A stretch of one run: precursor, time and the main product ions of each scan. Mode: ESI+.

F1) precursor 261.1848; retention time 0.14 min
# mass	Rel. Int.
88.0225	17
107.9745	17
149.0248	102
174.8047	22
205.1253	125
221.0616	18
261.1846	999

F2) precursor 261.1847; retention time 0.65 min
# mass	Rel. Int.
75.0828	24
109.8988	28
139.0780	25
149.0251	157
205.1251	157
237.9118	186
261.1843	999

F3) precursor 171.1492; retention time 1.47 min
# mass	Rel. Int.
83.0870	87
89.0725	479
89.9414	114
107.9521	139
122.0210	42
125.9628	184
130.9682	333
148.9791	999
149.9426	59
150.0163	80
171.1517	594

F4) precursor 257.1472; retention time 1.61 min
# mass	Rel. Int.
140.0699	999
141.0734	76
234.9562	114
257.1511	108

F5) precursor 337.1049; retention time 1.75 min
# mass	Rel. Int.
76.9146	54
107.9768	59
249.2413	61
288.9807	65
296.1542	136
315.8883	100
337.1044	999

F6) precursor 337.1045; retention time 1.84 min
# mass	Rel. Int.
219.7463	62
296.1544	108
332.0375	68
337.1041	999

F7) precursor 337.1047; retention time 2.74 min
# mass	Rel. Int.
102.9012	51
116.8782	50
149.0726	323
337.1040	999

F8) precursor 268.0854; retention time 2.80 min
# mass	Rel. Int.
105.0347	86
189.0449	43
227.0588	310
228.0642	46
245.0694	999
246.0769	129
263.0797	546

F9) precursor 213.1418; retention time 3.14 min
# mass	Rel. Int.
83.0229	43
83.0868	34
84.9561	22
84.9612	118
88.0771	175
91.0554	41
95.0871	45
105.1042	27
107.0871	33
129.0493	188
131.9311	34
133.1023	52
145.0426	224
149.0974	28
149.9410	80
151.1125	34
158.9290	45
164.1468	28
167.1089	32
176.9406	49
195.1347	130
197.1128	35
204.9346	47
213.1448	999

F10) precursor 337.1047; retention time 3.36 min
# mass	Rel. Int.
116.0626	52
149.0723	108
261.2314	62
296.1535	60
337.1035	999

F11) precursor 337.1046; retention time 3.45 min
# mass	Rel. Int.
149.0723	94
195.8057	64
203.0900	71
296.1552	70
337.1039	999

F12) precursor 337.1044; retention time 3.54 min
# mass	Rel. Int.
149.0721	112
172.9310	49
315.8937	50
337.1047	999

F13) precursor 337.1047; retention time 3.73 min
# mass	Rel. Int.
149.0719	175
251.9076	60
296.1530	76
331.3002	59
337.1035	999

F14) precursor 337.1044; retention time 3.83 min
# mass	Rel. Int.
130.9157	58
131.8991	48
149.0715	68
166.0086	57
296.1517	101
308.1297	58
335.2073	55
337.1041	999

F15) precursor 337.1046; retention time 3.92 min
# mass	Rel. Int.
80.9488	60
149.0721	181
281.9563	56
337.1035	999

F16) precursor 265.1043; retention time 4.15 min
# mass	Rel. Int.
220.9093	999

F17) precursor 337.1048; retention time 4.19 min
# mass	Rel. Int.
91.9982	43
119.1593	43
149.0722	195
227.8363	46
296.1534	56
309.0670	47
337.1036	999

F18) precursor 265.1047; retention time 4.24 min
# mass	Rel. Int.
83.1105	26
128.9543	36
215.9249	24
245.8493	25
265.1043	999

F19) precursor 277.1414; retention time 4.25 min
# mass	Rel. Int.
80.9491	268
90.9778	76
149.0252	920
174.8955	53
213.9259	362
219.0593	101
231.9353	85
233.1352	62
277.1454	999

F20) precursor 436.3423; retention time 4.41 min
# mass	Rel. Int.
149.0253	999
150.0279	191
167.0360	244
348.9582	50

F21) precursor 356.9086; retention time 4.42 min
# mass	Rel. Int.
90.9771	999
133.0562	54
158.9654	113
220.9340	606
228.1496	66
288.9244	80

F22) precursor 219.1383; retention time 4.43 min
# mass	Rel. Int.
90.9770	850
161.0604	38
163.0774	108
172.9545	105
175.0290	45
203.1458	88
205.1256	126
219.1378	999

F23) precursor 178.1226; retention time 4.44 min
# mass	Rel. Int.
88.0229	31
91.0556	122
97.9926	21
119.0492	471
120.0527	42
149.0252	52
150.0267	47
155.9767	36
178.1251	999

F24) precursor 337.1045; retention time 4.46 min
# mass	Rel. Int.
149.0722	74
296.2607	182
337.1036	999

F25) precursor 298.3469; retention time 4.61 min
# mass	Rel. Int.
81.0709	14
83.0861	12
86.0614	12
89.0610	14
95.0867	22
97.1023	20
99.0932	66
100.0769	12
109.1023	20
117.1042	14
143.0892	10
153.8846	9
158.1917	13
186.2242	17
268.2629	108
283.1778	15
298.3463	999

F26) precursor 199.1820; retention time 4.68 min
# mass	Rel. Int.
81.0710	55
83.0869	106
88.9698	138
90.9485	41
93.0709	44
95.0867	44
100.0771	392
107.9513	72
114.0561	93
114.9730	209
125.0040	145
125.9626	99
128.9523	999
135.9454	316
140.0475	53
146.9610	715
153.9558	249
155.9761	93
158.1555	40
158.9614	440
176.9717	166
177.9583	78
199.1801	548

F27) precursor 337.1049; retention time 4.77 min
# mass	Rel. Int.
80.9495	37
95.1222	41
132.1151	35
149.0729	198
214.2383	41
337.1045	999

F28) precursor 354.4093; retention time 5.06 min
# mass	Rel. Int.
85.1024	25
90.9776	20
95.0168	19
164.9542	17
186.2243	330
187.2261	32
213.1423	154
218.8707	25
231.1456	38
232.8530	22
287.1617	30
297.1518	19
308.8996	268
309.9035	37
322.1151	20
331.9201	37
354.4084	999

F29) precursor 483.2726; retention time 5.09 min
# mass	Rel. Int.
140.0698	158
187.8723	36
292.0920	36
443.7938	39
483.2710	999

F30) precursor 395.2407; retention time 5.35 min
# mass	Rel. Int.
303.2345	118
304.2392	35
335.1706	25
349.1946	34
349.2342	424
350.2383	122
353.1823	30
354.1857	36
355.1870	47
379.3133	97
395.2396	999

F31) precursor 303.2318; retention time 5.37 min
# mass	Rel. Int.
81.0711	103
90.9780	182
91.0556	811
95.0870	150
109.1014	119
119.0871	75
121.1027	78
123.1183	80
133.1028	77
135.1183	79
147.1183	75
149.1339	76
159.1186	68
187.1501	36
199.1512	69
201.1669	69
212.2371	499
215.1822	67
217.1622	65
245.1934	98
257.2258	129
259.2090	62
263.2029	67
285.1902	51
285.2206	447
286.2294	80
287.2008	135
303.2308	999

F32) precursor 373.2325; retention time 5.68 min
# mass	Rel. Int.
90.9770	661
327.1907	54
327.2265	999
328.2295	275
329.2471	48
373.2334	273

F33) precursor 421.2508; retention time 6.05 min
# mass	Rel. Int.
173.0130	52
174.9902	60
177.0056	48
189.0055	83
335.1659	160
336.1691	52
337.1816	201
338.1850	59
339.1969	167
353.1766	60
355.1923	201
356.2037	52
357.1654	46
357.2080	999
358.2112	259
359.2092	128
375.2182	437
376.2216	124
377.2201	100

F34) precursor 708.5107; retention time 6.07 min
# mass	Rel. Int.
327.0771	106
383.1397	329
384.1435	83
439.2025	627
440.2054	205
495.2650	999
496.2679	456
497.2730	70
551.3273	540
552.3304	240
553.3348	45
607.3900	575
608.3939	308
609.3972	63
663.4521	515
664.4554	316
665.4575	63

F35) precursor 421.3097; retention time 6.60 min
# mass	Rel. Int.
309.1848	41
310.1937	12
357.2161	12
365.2469	170
366.2503	56
421.3094	999

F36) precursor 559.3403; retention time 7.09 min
# mass	Rel. Int.
95.0495	45
127.0213	70
128.9228	78
149.0961	48
204.9540	115
222.9645	777
223.9670	58
279.0269	999
280.0301	127
281.0284	48
335.0903	154

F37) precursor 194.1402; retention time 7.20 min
# mass	Rel. Int.
83.0609	315
85.0766	386
89.0602	228
95.0608	252
97.0764	377
98.0716	181
108.0558	172
109.0764	320
110.0716	636
111.0808	162
111.0919	736
112.0872	999
122.0714	181
124.0870	328
136.0868	816
137.1087	202
138.1025	334
149.0821	528
150.0664	209
150.1023	337
151.0975	379
152.1180	358
153.0786	244
153.1132	545
177.1133	701
178.1357	197
179.1290	214
194.1425	831

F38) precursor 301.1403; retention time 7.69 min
# mass	Rel. Int.
80.9484	276
90.9774	304
97.0772	149
98.0728	179
109.0773	176
110.0727	609
112.0883	349
123.0930	178
192.1251	157
217.1237	169
240.2356	999
259.1724	205
261.1860	365

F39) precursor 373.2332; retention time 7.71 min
# mass	Rel. Int.
80.9488	69
90.9771	673
327.1925	74
327.2264	999
328.2299	267
373.2385	216

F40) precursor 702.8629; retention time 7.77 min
# mass	Rel. Int.
90.9770	417
158.9639	479
226.9511	999
294.9382	70
362.9255	197
430.9135	52

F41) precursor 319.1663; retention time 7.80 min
# mass	Rel. Int.
90.9779	37
113.9651	36
184.8622	35
184.8913	37
198.8409	34
198.8544	40
216.8486	76
234.8596	172
244.8595	117
246.8562	39
254.8441	118
256.8434	211
272.8544	319
273.8564	76
274.8253	33
274.8541	779
297.8748	56
319.1659	999

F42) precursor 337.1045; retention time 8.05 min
# mass	Rel. Int.
124.1675	64
165.2155	60
201.0666	61
290.8820	58
296.1517	74
297.8793	71
314.8213	58
315.8899	295
337.1034	999

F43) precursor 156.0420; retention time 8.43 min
# mass	Rel. Int.
78.9983	83
88.9527	65
90.9481	92
97.0079	351
106.9921	466
111.9685	194
113.9638	320
114.9667	43
115.9641	136
123.9658	62
125.0025	999
126.9554	243
129.9789	72
130.0629	52
131.9741	160
133.9516	119
133.9744	56
144.9658	150
151.9624	84
156.0418	595

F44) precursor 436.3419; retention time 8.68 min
# mass	Rel. Int.
149.0232	999
150.0284	129
167.0357	171

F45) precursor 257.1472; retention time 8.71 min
# mass	Rel. Int.
140.0679	999
197.8922	75
217.9609	87
234.9541	102
253.8839	135
257.1510	99

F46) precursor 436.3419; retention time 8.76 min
# mass	Rel. Int.
149.0231	999
150.0284	110
167.0334	194

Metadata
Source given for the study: environmental samples
Mass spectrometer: Q Exactive
Preparation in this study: Surfaces swabbed with prewashed 50% ethanol swabs; extracts analyzed by LC-MS/MS on a Q Exactive in data-dependent mode.
Sample: extract: 50% ethanol swab; material: surface swab; setting: roommates apartment
Study: MS Human Habitat Group 4
